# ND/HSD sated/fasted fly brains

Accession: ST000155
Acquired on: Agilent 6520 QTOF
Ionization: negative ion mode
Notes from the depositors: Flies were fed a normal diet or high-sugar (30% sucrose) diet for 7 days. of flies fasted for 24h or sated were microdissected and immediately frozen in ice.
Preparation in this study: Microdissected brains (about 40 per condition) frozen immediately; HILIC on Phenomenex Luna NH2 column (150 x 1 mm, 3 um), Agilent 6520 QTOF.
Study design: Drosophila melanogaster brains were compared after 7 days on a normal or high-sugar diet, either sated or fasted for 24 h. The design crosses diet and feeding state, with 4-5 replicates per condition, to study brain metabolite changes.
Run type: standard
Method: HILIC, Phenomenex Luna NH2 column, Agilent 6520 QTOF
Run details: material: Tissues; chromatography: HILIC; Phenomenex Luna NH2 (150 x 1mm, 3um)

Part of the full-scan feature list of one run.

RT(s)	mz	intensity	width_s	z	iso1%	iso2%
2177	139.007	9.7e2	72	-	-	-
2177	335.899	9.3e2	13	-	-	-
2179	274.880	9.6e2	41	-	-	-
2179	152.933	6.9e2	8	-	-	-
2179	417.071	5.8e2	20	-	-	-
2179	196.991	4.9e2	7	-	-	-
2180	168.964	4.9e2	8	-	-	-
2181	177.039	1.2e3	14	-	-	-
2181	1017.982	9.1e2	45	-	-	-
2181	807.990	8.2e2	43	-	-	-
2181	311.899	5.8e2	13	-	-	-
2182	235.182	1.0e3	4	-	-	-
2182	337.897	8.7e2	84	-	-	-
2182	388.817	6.4e2	26	-	-	-
2182	195.034	5.9e2	30	-	-	-
2182	390.811	4.7e2	16	-	-	-
2183	173.075	5.7e2	12	-	-	-
2183	165.020	5.3e2	9	-	-	-
2184	286.105	6.7e2	6	-	-	-
2184	311.906	5.4e2	7	-	-	-
2185	366.886	1.2e3	82	-	-	-
2186	253.020	1.2e3	80	-	-	-
2186	794.005	5.8e2	58	-	-	-
2186	161.030	5.1e2	20	-	-	-
2187	121.031	7.3e2	9	-	-	-
2188	235.180	9.5e2	19	-	-	-
2188	271.880	5.6e2	25	-	-	-
2189	225.077	6.5e2	11	-	-	-
2189	330.987	5.4e2	8	-	-	-
2190	212.075	9.0e2	18	-	-	-
2191	212.914	9.2e2	23	-	-	-
2191	291.098	5.4e2	12	-	-	-
2191	1003.932	5.4e2	11	-	-	-
2191	211.926	4.9e2	9	-	-	-
2192	241.216	6.5e2	48	-	-	-
2195	312.904	7.1e2	14	-	-	-
2195	386.818	5.6e2	14	-	-	-
2196	435.083	7.9e2	14	-	-	-
2196	165.020	5.0e2	9	-	-	-
2197	338.896	7.0e2	45	-	-	-
2197	1031.015	4.9e2	15	-	-	-
2197	315.253	4.8e2	42	-	-	-
2198	261.058	9.2e2	28	-	-	-
2198	312.983	7.5e2	8	-	-	-
2199	272.879	7.4e2	51	-	-	-
2200	120.040	9.4e2	11	-	-	-
2200	293.177	5.2e2	21	-	-	-
2201	605.995	7.4e2	38	-	-	-
2201	286.101	5.8e2	22	-	-	-
2201	130.090	5.1e2	12	-	-	-
2202	855.977	5.5e2	14	-	-	-
2202	423.090	4.7e2	24	-	-	-
2203	205.160	6.8e2	16	-	-	-
2204	257.926	5.3e2	19	-	-	-
2205	289.910	5.4e2	8	-	-	-
2205	268.900	5.1e2	9	-	-	-
2207	352.859	1.2e3	9	-	-	-
2207	281.245	6.7e2	9	-	-	-
2208	214.915	8.5e2	9	-	-	-
2208	225.080	6.5e2	4	-	-	-
2209	253.021	1.2e3	11	-	-	-
2210	709.938	5.3e2	15	-	-	-
2211	272.885	5.0e2	8	-	-	-
2212	275.106	6.0e2	16	-	-	-
2212	827.987	5.1e2	23	-	-	-
2213	138.018	5.3e2	26	-	-	-
2214	289.905	6.2e2	7	-	-	-
2215	209.936	7.2e2	6	-	-	-
